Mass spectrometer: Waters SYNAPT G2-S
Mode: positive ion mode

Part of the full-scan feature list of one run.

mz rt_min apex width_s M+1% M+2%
252.877 9.58 9.6e2 85 - -
339.251 9.58 7.2e2 28 - -
664.518 9.58 6.0e2 28 - -
280.097 9.58 4.8e2 129 - -
338.342 9.58 4.4e2 40 - -
136.049 9.58 4.1e2 96 - -
128.955 9.58 3.6e2 40 - -
362.763 9.58 3.3e2 48 - -
437.207 9.58 3.0e2 32 - -
459.309 9.66 1.8e3 17 - -
531.385 9.66 1.7e3 28 - -
282.279 9.66 1.6e3 32 - -
503.333 9.66 1.5e3 17 - -
457.314 9.66 1.3e3 12 - -
415.280 9.66 1.1e3 15 - -
216.838 9.66 1.0e3 53 - -
595.349 9.66 8.6e2 15 - -
174.083 9.66 7.0e2 232 - -
457.272 9.66 6.7e2 32 - -
207.111 9.66 5.7e2 113 - -
333.278 9.66 5.5e2 37 - -
258.822 9.66 4.8e2 100 - -
118.066 9.66 4.4e2 25 - -
456.837 9.66 3.1e2 41 - -
481.315 9.72 1.6e3 20 - -
187.127 9.72 1.5e3 149 - -
166.085 9.72 1.1e3 125 - -
609.361 9.72 1.1e3 20 - -
268.851 9.72 9.6e2 76 - -
293.173 9.72 5.6e2 144 - -
402.356 9.72 4.8e2 113 - -
195.124 9.72 4.4e2 72 - -
255.123 9.72 4.1e2 40 - -
411.119 9.72 3.5e2 28 - -
258.140 9.72 2.4e2 28 - -
250.178 9.80 1.8e3 21 - -
301.076 9.80 1.6e3 268 - -
282.222 9.80 1.5e3 106 - -
359.107 9.80 1.0e3 28 - -
447.102 9.80 5.8e2 24 - -
373.221 9.80 5.7e2 81 - -
382.317 9.80 5.5e2 76 - -
259.115 9.80 5.2e2 70 - -
245.136 9.80 4.6e2 77 - -
503.297 9.80 4.6e2 41 - -
621.274 9.80 4.1e2 53 - -
132.080 9.80 3.4e2 48 - -
395.089 9.80 3.2e2 20 - -
343.076 9.86 8.4e2 20 - -
623.376 9.86 5.4e2 25 - -
379.115 9.86 5.3e2 24 - -
388.851 9.86 4.5e2 41 - -
559.382 9.86 4.2e2 21 - -
162.114 9.86 3.5e2 40 - -
259.152 9.86 2.6e2 28 - -
546.828 9.86 2.4e2 28 - -
271.188 9.94 8.2e2 253 - -
420.885 9.94 7.6e2 88 - -
533.219 9.94 4.2e2 60 - -
173.109 9.94 2.8e2 17 - -
279.158 9.94 2.7e2 25 - -
385.272 10.00 1.2e3 20 - -
336.838 10.00 8.0e2 96 - -
320.864 10.00 6.8e2 81 - -
149.108 10.00 4.3e2 60 - -
177.114 10.00 4.2e2 88 - -
624.760 10.00 3.5e2 20 - -
307.188 10.00 3.4e2 80 - -
232.811 10.00 3.4e2 57 - -
174.103 10.00 3.0e2 164 - -
404.823 10.00 2.9e2 48 - -
335.221 10.00 2.7e2 116 - -
177.140 10.00 2.6e2 65 - -
220.112 10.06 6.4e2 186 - -
702.863 10.06 5.7e2 137 - -
495.324 10.06 5.7e2 37 - -
472.813 10.06 4.7e2 65 - -
284.824 10.06 4.7e2 56 - -
300.884 10.06 2.4e2 40 - -
362.147 10.06 2.4e2 16 - -
466.318 10.14 1.1e3 25 - -
405.173 10.14 8.7e2 157 - -
224.030 10.14 5.9e2 126 - -
165.103 10.14 5.2e2 81 - -
313.163 10.14 4.5e2 76 - -
302.080 10.14 4.0e2 168 - -
272.195 10.14 3.4e2 28 - -
426.830 10.14 2.8e2 28 - -
360.244 10.19 1.3e3 165 - -
182.059 10.19 6.1e2 141 - -
304.300 10.19 5.9e2 241 - -
135.093 10.19 4.6e2 52 - -
163.124 10.19 3.7e2 76 - -
262.180 10.19 3.3e2 23 - -
656.793 10.19 2.6e2 81 - -
184.981 10.19 2.3e2 23 - -
385.234 10.27 9.7e2 21 - -
515.392 10.27 8.3e2 16 - -
489.195 10.27 5.4e2 101 - -
136.088 10.27 5.1e2 65 - -
305.156 10.27 5.0e2 33 - -
776.792 10.27 3.4e2 53 - -
838.838 10.27 3.1e2 124 - -
172.112 10.27 2.8e2 40 - -
192.114 10.27 2.3e2 84 - -
471.364 10.33 1.5e3 25 - -
137.072 10.33 4.9e2 97 - -
401.142 10.33 3.6e2 49 - -
540.799 10.33 3.4e2 68 - -
167.080 10.33 3.4e2 117 - -
708.813 10.33 3.4e2 25 - -
488.873 10.33 3.1e2 45 - -
386.844 10.33 2.8e2 28 - -
631.276 10.33 2.6e2 52 - -
179.119 10.33 2.6e2 36 - -
190.110 10.33 2.5e2 64 - -
844.694 10.33 2.0e2 53 - -
201.074 10.41 1.5e3 253 - -
368.872 10.41 9.5e2 85 - -
258.280 10.41 6.2e2 121 - -
350.253 10.41 6.0e2 53 - -
257.100 10.41 3.4e2 73 - -
361.243 10.41 3.3e2 35 - -
199.095 10.41 2.9e2 60 - -
719.514 10.41 2.9e2 32 - -
175.098 10.41 2.9e2 76 - -
556.769 10.41 2.8e2 52 - -
493.224 10.41 2.8e2 61 - -
221.076 10.41 2.5e2 56 - -
243.121 10.47 1.1e3 245 - -
427.209 10.47 5.1e2 35 - -
178.134 10.47 4.7e2 121 - -
818.774 10.47 3.7e2 36 - -
138.092 10.47 3.6e2 140 - -
126.078 10.47 3.4e2 109 - -
167.091 10.47 2.9e2 56 - -
130.160 10.47 2.9e2 23 - -
844.786 10.47 2.5e2 33 - -
172.153 10.47 2.5e2 41 - -
361.148 10.53 1.4e3 240 - -
231.119 10.53 5.3e2 60 - -
221.164 10.53 4.4e2 73 - -
303.106 10.53 4.4e2 93 - -
504.846 10.53 4.0e2 145 - -
228.233 10.53 3.1e2 88 - -
158.155 10.53 1.9e2 31 - -
705.513 10.60 1.8e3 23 - -
151.124 10.60 5.7e2 236 - -
329.194 10.60 4.8e2 28 - -
333.152 10.60 4.7e2 240 - -
287.147 10.60 4.6e2 96 - -
114.092 10.60 4.3e2 172 - -
286.952 10.60 4.2e2 172 - -
121.040 10.60 3.8e2 101 - -
149.023 10.60 3.5e2 40 - -
277.179 10.60 2.4e2 36 - -
316.182 10.60 2.1e2 41 - -
271.152 10.66 1.1e3 149 - -
187.095 10.66 6.5e2 72 - -
831.681 10.66 2.9e2 61 - -
259.917 10.66 2.8e2 35 - -
409.271 10.74 1.4e3 13 - -
377.121 10.74 5.1e2 116 - -
380.899 10.74 4.0e2 97 - -
133.077 10.74 3.7e2 189 - -
354.290 10.74 2.9e2 31 - -
128.953 10.74 2.7e2 56 - -
780.150 10.80 5.6e2 36 - -
561.368 10.80 5.3e2 28 - -
204.124 10.80 4.9e2 35 - -
262.182 10.80 4.0e2 25 - -
336.129 10.80 2.9e2 72 - -
197.130 10.80 2.7e2 76 - -
261.132 10.88 1.3e3 236 - -
158.097 10.88 1.2e3 212 - -
758.222 10.88 7.5e2 33 52 54
259.115 10.88 5.1e2 89 - -
178.098 10.88 2.6e2 133 - -
666.822 10.93 7.7e2 112 - -
779.153 10.93 6.0e2 40 - -
376.219 10.93 3.9e2 185 - -
682.798 10.93 3.8e2 132 - -
691.495 10.93 3.7e2 36 - -
274.098 10.93 3.4e2 99 - -
143.960 10.93 3.0e2 33 - -
832.683 10.93 2.0e2 28 - -
161.020 10.93 2.0e2 53 - -
315.178 10.99 1.1e3 245 - -
176.119 10.99 6.2e2 245 - -
139.124 10.99 5.2e2 69 - -
250.869 10.99 3.9e2 44 - -
624.849 10.99 3.5e2 104 - -
166.109 10.99 3.1e2 25 - -
606.784 10.99 2.4e2 40 - -
299.185 10.99 2.1e2 48 - -
582.402 11.07 1.5e3 20 90 -
171.100 11.07 1.4e3 245 - -
218.109 11.07 8.2e2 220 - -
201.111 11.07 4.6e2 148 - -
781.145 11.07 3.7e2 31 - -
156.081 11.07 3.3e2 108 - -
164.108 11.07 3.2e2 61 - -
164.083 11.07 2.8e2 44 - -
165.048 11.07 2.6e2 71 - -
262.116 11.07 2.6e2 48 - -
100.076 11.07 2.3e2 31 - -
302.166 11.07 2.3e2 33 - -
443.333 11.07 2.1e2 48 - -
206.191 11.07 2.0e2 40 - -
718.836 11.13 6.9e2 101 - -
787.582 11.13 5.1e2 51 42 -
150.978 11.13 4.6e2 225 - -
221.116 11.13 4.0e2 88 - -
190.135 11.13 3.8e2 168 - -
566.894 11.13 3.5e2 16 - -
329.231 11.13 3.4e2 148 - -
180.080 11.13 2.6e2 53 - -
233.079 11.21 8.6e2 245 - -
285.134 11.21 5.7e2 40 - -
130.066 11.21 5.5e2 240 - -
343.174 11.21 3.8e2 72 - -
818.771 11.21 3.8e2 63 - -
305.158 11.21 3.4e2 53 - -
189.052 11.21 3.0e2 152 - -
253.141 11.21 2.6e2 44 - -
808.740 11.21 2.6e2 25 - -
140.084 11.21 2.1e2 36 - -
154.098 11.21 2.1e2 31 - -
598.837 11.27 5.8e2 137 - -
193.133 11.27 4.5e2 144 - -
289.068 11.27 4.2e2 136 - -
551.633 11.27 3.6e2 41 - -
766.766 11.27 3.5e2 53 - -
846.696 11.27 3.3e2 36 - -
273.132 11.27 3.0e2 76 - -
760.822 11.27 2.8e2 68 - -
313.160 11.27 2.7e2 28 - -
249.049 11.27 2.5e2 76 - -
299.146 11.27 2.4e2 36 - -
215.090 11.34 9.1e2 240 - -
367.152 11.34 7.2e2 28 - -
368.426 11.34 4.2e2 128 - -
383.128 11.34 4.1e2 20 - -
194.130 11.34 4.0e2 165 - -
377.211 11.34 3.8e2 71 - -
241.178 11.34 3.5e2 44 - -
771.612 11.34 3.4e2 31 - -
770.850 11.34 3.3e2 104 - -
845.702 11.34 3.1e2 81 - -
396.872 11.34 2.8e2 104 - -
447.894 11.34 2.6e2 53 - -
130.160 11.34 2.5e2 20 - -
604.780 11.34 2.3e2 40 - -
175.086 11.34 2.3e2 33 - -
241.105 11.34 2.0e2 28 - -
230.249 11.40 1.3e3 233 - -
174.128 11.40 1.2e3 193 - -
611.927 11.40 9.5e2 12 - -
410.850 11.40 4.5e2 193 - -
259.917 11.40 4.2e2 40 - -
259.153 11.40 3.8e2 132 - -
162.113 11.40 2.7e2 48 - -
231.085 11.40 2.6e2 53 - -
284.824 11.40 2.6e2 31 - -
375.249 11.40 2.0e2 28 - -
449.199 11.46 6.6e2 79 - -
640.821 11.46 5.2e2 97 - -
350.267 11.46 4.5e2 41 - -
243.929 11.46 2.9e2 15 - -
179.065 11.54 1.5e3 245 - -
509.325 11.54 1.1e3 25 - -
213.147 11.54 9.2e2 174 - -
556.860 11.54 4.2e2 61 - -
786.831 11.54 4.0e2 40 - -
572.833 11.54 3.9e2 107 - -
471.289 11.54 3.4e2 16 - -
145.106 11.54 2.8e2 44 - -
180.102 11.54 2.8e2 53 - -
333.334 11.54 2.6e2 36 - -
134.098 11.54 2.5e2 20 - -
574.829 11.54 2.2e2 64 - -
354.285 11.60 6.8e2 28 - -
177.114 11.60 5.1e2 147 - -
245.137 11.60 5.1e2 56 - -
153.103 11.60 4.3e2 172 - -
614.812 11.60 4.0e2 56 - -
761.566 11.60 3.5e2 56 - -
734.798 11.60 3.2e2 36 - -
332.214 11.60 2.5e2 48 - -
144.929 11.60 2.3e2 25 - -
677.439 11.67 1.1e3 13 - -
185.115 11.67 6.1e2 80 - -
139.099 11.67 6.1e2 116 - -
381.110 11.67 5.9e2 245 - -
285.131 11.67 5.3e2 119 - -
360.363 11.67 5.3e2 100 - -
421.149 11.67 4.1e2 140 - -
509.096 11.67 3.9e2 41 - -
750.790 11.67 3.5e2 28 - -
264.846 11.67 3.2e2 89 - -
251.126 11.67 3.1e2 112 - -
313.214 11.67 3.0e2 59 - -
740.756 11.67 2.7e2 56 - -
231.100 11.67 2.2e2 23 - -
327.382 11.67 1.9e2 31 - -
357.117 11.67 1.8e2 40 - -
245.100 11.73 1.4e3 240 - -
289.126 11.73 6.8e2 240 - -
164.119 11.73 6.0e2 117 - -
493.122 11.73 5.0e2 40 - -
355.287 11.73 4.1e2 40 - -
153.114 11.73 3.7e2 164 - -
255.059 11.73 3.1e2 64 - -
172.153 11.73 2.8e2 28 - -
577.247 11.73 2.7e2 56 - -
221.163 11.73 2.4e2 64 - -
307.189 11.73 2.4e2 59 - -
181.116 11.73 2.3e2 51 - -
356.192 11.73 1.9e2 23 - -
425.134 11.81 9.6e2 31 - -
441.109 11.81 6.5e2 31 - -
227.127 11.81 5.4e2 79 - -
389.095 11.81 5.1e2 36 - -
318.125 11.81 4.8e2 180 - -
463.874 11.81 3.9e2 72 - -
638.468 11.81 3.8e2 31 - -
329.194 11.81 3.8e2 35 - -
166.110 11.81 3.3e2 87 - -
203.129 11.81 3.3e2 104 - -
127.088 11.81 3.1e2 92 - -
180.067 11.81 2.2e2 28 - -
291.157 11.81 2.2e2 16 - -
269.208 11.81 2.1e2 25 - -
183.093 11.81 2.0e2 25 - -
262.181 11.87 4.7e2 48 - -
343.176 11.87 3.3e2 23 - -
141.103 11.87 3.2e2 31 - -
705.133 11.87 2.4e2 48 - -
109.077 11.93 1.0e3 213 - -
325.142 11.93 4.6e2 20 - -
792.768 11.93 3.2e2 137 - -
154.099 11.93 3.1e2 89 - -
464.861 11.93 2.8e2 28 - -
770.854 11.93 2.4e2 33 - -
190.110 11.93 2.3e2 23 - -
473.308 11.93 2.3e2 31 - -
375.215 12.00 1.4e3 240 - -
355.153 12.00 8.0e2 20 - -
485.304 12.00 6.7e2 20 - -
274.171 12.00 6.2e2 183 - -
139.087 12.00 5.5e2 36 - -
165.103 12.00 4.4e2 128 - -
350.258 12.00 4.4e2 28 - -
337.236 12.00 3.6e2 52 - -
338.342 12.00 3.6e2 41 - -
279.195 12.00 3.4e2 95 - -
126.088 12.00 3.4e2 31 - -
280.095 12.00 2.9e2 36 - -
152.107 12.00 2.8e2 59 - -
719.519 12.00 2.7e2 52 - -
726.781 12.00 2.6e2 41 - -
217.133 12.00 2.1e2 48 - -
406.175 12.00 1.6e2 20 - -
789.601 12.06 3.0e2 40 - -
100.076 12.06 2.7e2 20 - -
470.332 12.06 2.5e2 20 - -
123.093 12.14 1.5e3 193 - -
161.108 12.14 4.0e2 92 - -
291.159 12.14 3.4e2 44 - -
188.120 12.14 3.1e2 84 - -
399.249 12.14 2.2e2 21 - -
818.669 12.14 1.7e2 33 - -
167.119 12.20 4.4e2 56 - -
178.160 12.20 4.1e2 156 - -
430.390 12.20 3.9e2 132 - -
136.050 12.20 3.8e2 28 - -
426.830 12.20 3.6e2 36 - -
176.081 12.20 3.2e2 28 - -
168.114 12.20 3.0e2 64 - -
149.023 12.20 2.5e2 31 - -
794.768 12.20 2.2e2 31 - -
331.210 12.28 9.7e2 232 - -
136.023 12.28 7.3e2 56 - -
250.179 12.28 3.9e2 84 - -
347.133 12.28 3.9e2 180 - -
546.825 12.28 3.5e2 125 - -
257.101 12.28 3.1e2 24 - -
155.155 12.28 3.0e2 160 - -
171.064 12.28 2.8e2 72 - -
672.769 12.28 2.7e2 48 - -
189.051 12.28 2.6e2 36 - -
136.076 12.28 2.5e2 51 - -
299.147 12.28 2.4e2 31 - -
108.949 12.28 2.4e2 28 - -
339.159 12.28 2.2e2 36 - -
240.004 12.28 2.1e2 44 - -
301.162 12.33 1.2e3 245 - -
137.108 12.33 1.1e3 216 - -
373.118 12.33 8.9e2 33 - -
135.092 12.33 4.0e2 81 - -
